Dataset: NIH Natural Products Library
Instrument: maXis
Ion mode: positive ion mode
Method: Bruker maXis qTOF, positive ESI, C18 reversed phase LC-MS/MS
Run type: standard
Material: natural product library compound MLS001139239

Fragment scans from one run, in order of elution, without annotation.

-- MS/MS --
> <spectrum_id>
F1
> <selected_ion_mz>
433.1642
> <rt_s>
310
213.1035/100.0; 317.1393/42.1; 240.0755/38.5; 217.0817/38.3; 332.1319/33.5
214.1085/32.0; 241.0863/25.4; 407.1716/24.7; 346.1234/23.9; 323.1323/22.7
185.1090/21.9; 355.1223/19.7; 283.0305/19.1; 214.0755/18.9; 406.6645/18.4
423.1924/18.4; 197.0794/18.1; 330.0718/17.9

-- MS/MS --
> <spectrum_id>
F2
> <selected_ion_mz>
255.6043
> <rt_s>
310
169.0769/100.0; 184.0986/64.6; 144.0819/62.9; 240.0742/60.8; 196.0645/57.7
183.0912/57.1; 185.1093/41.8; 168.0760/41.3; 182.0609/34.9; 135.0181/33.3
195.0942/33.3; 245.0632/33.3; 146.0290/31.7; 186.0268/30.2; 235.0921/29.6
242.0612/29.6; 227.0476/29.1; 229.0764/29.1

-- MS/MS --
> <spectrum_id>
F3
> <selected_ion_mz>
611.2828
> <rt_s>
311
423.1851/100.0; 414.1819/95.0; 423.6894/63.1; 414.6818/58.8; 213.0996/47.9
424.1885/41.3; 451.1684/28.1; 433.1463/19.3; 240.0754/18.8; 415.1808/17.5
235.0936/15.9; 226.0892/15.7; 470.1776/14.6; 415.6788/13.2; 323.2430/13.1
414.2675/12.7; 434.1596/12.1; 417.1895/11.7

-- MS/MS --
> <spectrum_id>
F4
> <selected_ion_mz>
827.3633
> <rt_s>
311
433.1631/100.0; 430.6824/20.0; 417.1754/19.5; 434.1743/16.7; 421.6795/12.4
334.2419/11.7; 431.1694/11.7; 430.1946/11.4; 158.9702/10.9; 444.1645/10.9
496.1346/10.2; 408.1833/9.8; 423.2095/9.8; 436.6919/9.8; 648.4540/9.3
466.1799/9.0; 418.2004/8.8; 407.1826/8.1

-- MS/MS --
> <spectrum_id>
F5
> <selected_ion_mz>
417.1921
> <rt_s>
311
417.1904/100.0; 402.1641/11.0; 403.1671/6.1; 262.0590/3.9; 240.0765/3.6
213.1011/2.1; 205.0948/2.1; 269.0613/1.8; 195.0869/1.8; 169.0810/1.7
238.0895/1.6; 144.0358/1.4; 148.0779/1.4; 307.9494/1.3; 156.0155/1.3
185.1006/1.3; 225.9246/1.3; 149.8258/1.3

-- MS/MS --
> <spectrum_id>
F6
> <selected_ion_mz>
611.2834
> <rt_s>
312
414.1793/100.0; 414.6849/71.1; 423.6842/56.6; 213.1020/52.6; 423.1888/48.6
240.0782/46.6; 417.1903/43.4; 469.1817/34.5; 317.1394/32.9; 451.1692/32.1
424.1913/29.7; 251.0525/29.3; 214.0990/27.3; 217.1019/27.3; 332.1170/26.5
227.0928/23.7; 414.7524/23.7; 415.1674/23.7

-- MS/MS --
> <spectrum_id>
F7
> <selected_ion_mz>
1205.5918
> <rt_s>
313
417.1911/100.0; 418.1877/12.4; 915.6761/12.2; 406.2881/11.1; 539.5751/10.0
748.7470/8.7; 787.2204/8.7; 753.1048/8.3; 788.2668/7.8; 216.9304/7.6
107.9669/7.4; 769.0941/7.4; 585.7909/7.2; 208.8920/7.0; 417.8220/7.0
783.9690/6.7; 436.2144/6.5; 363.2844/6.3

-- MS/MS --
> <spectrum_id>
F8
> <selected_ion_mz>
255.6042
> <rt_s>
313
186.0089/100.0; 200.0040/80.9; 211.0290/70.9; 195.0163/55.5; 155.9957/52.7
167.9963/50.0; 182.0464/48.2; 116.0201/45.5; 187.0103/45.5; 200.0723/45.5
216.9891/45.5; 202.0253/43.6; 190.9943/42.7; 245.0404/42.7; 223.0589/41.8
165.0247/40.0; 188.0215/40.0; 254.0955/40.0

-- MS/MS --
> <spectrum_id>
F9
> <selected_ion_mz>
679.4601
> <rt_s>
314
679.4631/100.0; 469.1980/8.8; 598.0563/7.7; 324.1805/7.3; 677.1481/7.0
281.9993/6.9; 564.0729/6.9; 452.1750/6.6; 321.1998/6.4; 509.7310/6.3
547.5704/6.3; 408.1558/6.2; 437.8122/6.0; 462.4452/5.7; 666.5517/5.7
265.2142/5.6; 366.0856/5.6; 486.9829/5.6

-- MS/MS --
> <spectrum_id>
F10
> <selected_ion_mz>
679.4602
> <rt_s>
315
679.4608/100.0; 663.1342/4.5; 393.0317/3.9; 393.1888/3.4; 455.8053/3.3
389.8845/3.3; 563.3928/3.2; 251.2893/3.1; 125.0232/3.0; 512.3094/3.0
648.2374/3.0; 418.1931/3.0; 488.9622/3.0; 280.1508/2.9; 614.9867/2.8
676.3873/2.8; 545.3653/2.6; 203.0763/2.6

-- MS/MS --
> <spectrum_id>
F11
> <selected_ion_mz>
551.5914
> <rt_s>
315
355.0804/100.0; 447.0650/66.8; 340.0555/58.1; 297.0426/43.6; 357.0860/37.1
393.0291/32.3; 356.0907/31.0; 394.0374/27.1; 448.0751/25.2; 411.0352/24.5
362.9829/24.2; 432.0534/20.3; 430.0469/19.0; 282.8858/18.1; 314.2995/16.8
447.9781/16.8; 223.8504/15.8; 449.0572/15.8

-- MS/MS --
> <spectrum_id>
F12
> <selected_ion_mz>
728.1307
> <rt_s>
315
377.0648/100.0; 378.0680/25.0; 355.0815/24.2; 395.0766/14.2; 356.0844/4.6
393.0318/4.1; 325.0324/4.1; 340.0566/3.6; 411.0416/3.6; 447.0628/3.4
379.0551/3.3; 376.0521/2.9; 361.0298/2.9; 417.0177/2.7; 276.7333/2.6
357.0875/2.6; 429.0536/2.5; 430.0678/2.3

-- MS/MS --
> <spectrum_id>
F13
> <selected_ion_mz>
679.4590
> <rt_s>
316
679.4612/100.0; 585.2366/3.1; 226.0502/2.5; 512.8090/2.5; 633.8949/2.5
648.5965/2.5; 369.9838/2.4; 532.8367/2.4; 472.1988/2.4; 355.0875/2.1
452.2001/2.1; 460.0383/2.1; 548.9681/2.1; 582.5002/2.1; 471.7664/2.0
607.3887/2.0; 631.3868/2.0; 516.6110/2.0

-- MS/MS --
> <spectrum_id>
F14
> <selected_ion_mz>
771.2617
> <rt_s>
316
417.1898/100.0; 418.2005/20.5; 373.0721/11.0; 421.0507/10.8; 419.1971/10.6
355.0837/9.9; 416.2291/9.9; 381.1733/9.5; 249.1167/9.3; 402.1687/9.3
372.0732/9.0; 309.0496/8.6; 768.5858/8.6; 224.2732/8.1; 338.2642/8.1
444.0180/8.1; 446.1343/8.1; 554.1519/8.1

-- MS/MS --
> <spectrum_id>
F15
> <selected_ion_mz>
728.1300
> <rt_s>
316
377.0651/100.0; 355.0796/23.9; 378.0705/14.3; 356.0896/8.3; 340.0676/7.6
114.9442/6.4; 395.0739/6.1; 433.4832/5.6; 447.0610/5.5; 379.0672/5.3
325.0368/5.0; 197.9663/4.8; 345.7397/4.8; 341.0924/4.7; 394.0349/4.7
412.0693/4.7; 405.1734/4.6; 534.0779/4.5

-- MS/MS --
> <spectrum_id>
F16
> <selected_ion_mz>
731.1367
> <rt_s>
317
377.0722/100.0; 259.0687/59.1; 390.9693/51.8; 105.8635/50.0; 144.0842/50.0
306.0476/50.0; 699.3693/41.8; 154.9631/40.9; 217.9368/40.9; 405.1865/40.0
611.1368/39.1; 298.1671/37.3; 417.1917/37.3; 364.1570/35.4; 376.8759/34.5
428.1661/34.5; 229.9298/33.6; 256.9650/33.6

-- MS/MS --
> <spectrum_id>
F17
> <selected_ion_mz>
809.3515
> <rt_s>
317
144.0808/100.0; 405.1827/39.7; 406.1830/11.8; 145.0836/9.9; 262.1094/4.3
185.0833/3.8; 143.0719/3.5; 407.1844/3.2; 427.1656/2.3; 388.1618/2.1

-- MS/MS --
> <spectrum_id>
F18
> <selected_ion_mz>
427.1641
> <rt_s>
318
144.0819/100.0; 427.1632/57.7; 248.0968/40.4; 209.0818/34.0; 259.0253/34.0
405.1774/32.7; 417.1229/32.1; 145.0824/31.4; 117.0772/30.8; 224.0616/30.1
143.0891/29.5; 217.0886/29.5; 198.0616/28.9; 203.0023/28.9; 332.0517/28.9
131.0676/28.2; 209.0443/28.2; 233.0734/28.2

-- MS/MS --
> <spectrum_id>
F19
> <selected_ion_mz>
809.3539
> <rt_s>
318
144.0809/100.0; 405.1825/32.2; 145.0833/11.4; 406.1862/7.1; 143.0728/4.4
262.1074/2.5; 117.0696/2.2

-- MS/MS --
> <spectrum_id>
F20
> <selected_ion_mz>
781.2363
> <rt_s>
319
427.1640/100.0; 428.1672/36.1; 429.1670/17.7; 406.1435/14.4; 376.9534/13.9
180.9389/13.4; 213.2320/11.9; 237.8714/11.6; 261.8570/11.6; 283.1735/11.6
108.9579/10.4; 305.2127/10.4; 227.0418/10.1; 382.8772/10.1; 394.2625/10.1
506.1288/9.6; 267.0648/8.8; 361.0385/8.6

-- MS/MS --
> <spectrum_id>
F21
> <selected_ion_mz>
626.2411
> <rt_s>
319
144.0818/100.0; 461.1398/61.9; 231.0741/44.8; 405.1809/43.7; 427.1603/41.7
145.0851/34.5; 287.2035/24.2; 117.9511/22.6; 217.0769/22.2; 428.1537/21.8
475.1313/21.8; 323.1288/21.4; 302.0497/20.2; 276.0150/19.8; 217.0534/19.0
264.0840/19.0; 211.0954/18.7; 222.1411/18.7

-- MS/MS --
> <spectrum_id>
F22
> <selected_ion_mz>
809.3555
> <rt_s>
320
144.0806/100.0; 405.1826/50.4; 145.0819/23.0; 406.1840/13.5; 143.0775/12.6
417.2044/10.0; 98.0137/9.8; 427.1671/9.4; 534.6118/8.4; 132.1614/7.9
195.0564/7.8; 637.0059/7.8; 218.1046/7.0; 404.4888/7.0; 110.9759/6.7
173.1198/6.7; 375.8492/6.7; 428.1852/6.7

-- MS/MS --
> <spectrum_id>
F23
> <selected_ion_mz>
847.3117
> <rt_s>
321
437.1954/100.0; 438.1997/45.9; 439.2003/17.8; 440.2162/17.3; 444.1693/16.1
248.9912/11.1; 427.1578/11.1; 438.8788/10.9; 489.7720/10.9; 221.1367/10.6
425.4979/10.4; 756.2158/10.4; 433.4171/10.1; 658.7486/10.1; 737.0618/10.1
304.1289/9.9; 333.3151/9.6; 842.7078/9.6

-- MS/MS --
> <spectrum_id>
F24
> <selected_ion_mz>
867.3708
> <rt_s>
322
453.1684/100.0; 454.1742/47.5; 455.1666/17.1; 427.1514/5.0; 294.0644/3.6
452.4246/3.6; 169.0075/3.5; 379.9155/3.4; 414.1852/3.3; 807.4189/3.3
136.8564/3.2; 455.3546/3.2; 175.8061/3.2; 408.7027/3.2; 452.9666/3.2
455.2442/3.2; 560.1137/3.2; 381.7332/3.0

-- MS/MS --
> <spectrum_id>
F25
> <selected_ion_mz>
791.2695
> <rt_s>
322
437.1945/100.0; 438.1938/43.7; 439.1926/16.9; 438.2411/12.2; 436.8048/9.4
231.8717/8.8; 735.0153/8.1; 291.1093/7.7; 439.2917/7.3; 383.1227/7.2
253.0654/6.8; 427.1622/6.8; 453.1657/6.7; 436.2309/6.2; 538.1519/6.2
259.1010/6.0; 326.8928/6.0; 336.9003/5.9

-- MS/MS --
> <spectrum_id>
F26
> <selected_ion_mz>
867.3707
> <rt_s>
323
453.1668/100.0; 454.1714/30.4; 455.1688/10.3; 437.1893/3.9; 453.6752/3.7
274.9774/3.3; 453.2305/3.3; 324.8983/3.2; 453.0580/3.1; 456.1811/3.1
452.7162/3.1; 424.7586/3.0; 427.2234/3.0; 273.7148/2.9; 409.3141/2.9
449.0521/2.8; 453.4873/2.8; 135.0045/2.6

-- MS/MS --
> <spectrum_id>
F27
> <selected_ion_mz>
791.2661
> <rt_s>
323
437.1935/100.0; 438.1966/41.4; 439.2000/10.4; 303.1228/8.5; 217.1354/8.3
659.3967/7.2; 207.9348/6.8; 316.0798/6.0; 169.1796/5.9; 239.1653/5.6
275.0137/5.5; 431.8434/5.5; 436.2013/5.5; 359.0625/5.3; 375.1121/5.1
315.8746/4.9; 376.0995/4.9; 392.8092/4.9

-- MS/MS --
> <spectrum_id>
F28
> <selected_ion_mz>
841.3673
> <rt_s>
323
437.1948/100.0; 438.1996/36.6; 439.2125/14.9; 439.2505/12.8; 300.1224/12.0
339.2640/11.8; 258.8252/10.5; 438.9450/10.5; 644.1027/10.5; 753.1146/10.2
477.7637/9.9; 538.0820/9.4; 274.2189/9.2; 598.0263/9.2; 651.4122/9.2
678.7587/9.2; 713.0468/9.2; 755.0713/9.2

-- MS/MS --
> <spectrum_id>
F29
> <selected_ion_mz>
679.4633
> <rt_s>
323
677.4421/100.0; 385.0141/35.6; 423.0621/34.8; 438.2084/32.6; 485.8985/31.1
459.1590/30.4; 417.8464/28.9; 436.7668/28.9; 327.9261/28.1; 526.2136/28.1
379.9926/26.7; 292.8911/25.9; 437.2030/25.9; 469.1413/25.2; 498.9405/25.2
320.7465/24.4; 461.2383/23.0; 530.2482/22.2

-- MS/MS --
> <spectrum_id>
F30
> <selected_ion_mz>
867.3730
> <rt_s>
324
453.1658/100.0; 454.1693/38.2; 668.2269/17.3; 437.1787/11.5; 485.7931/11.5
400.8538/11.2; 451.4043/11.0; 268.9740/9.6; 753.9614/9.6; 187.9612/9.1
235.2661/9.1; 378.7559/9.1; 401.0610/9.1; 854.8486/8.9; 222.1469/8.7
455.1731/8.7; 537.7588/8.4; 544.8204/8.4
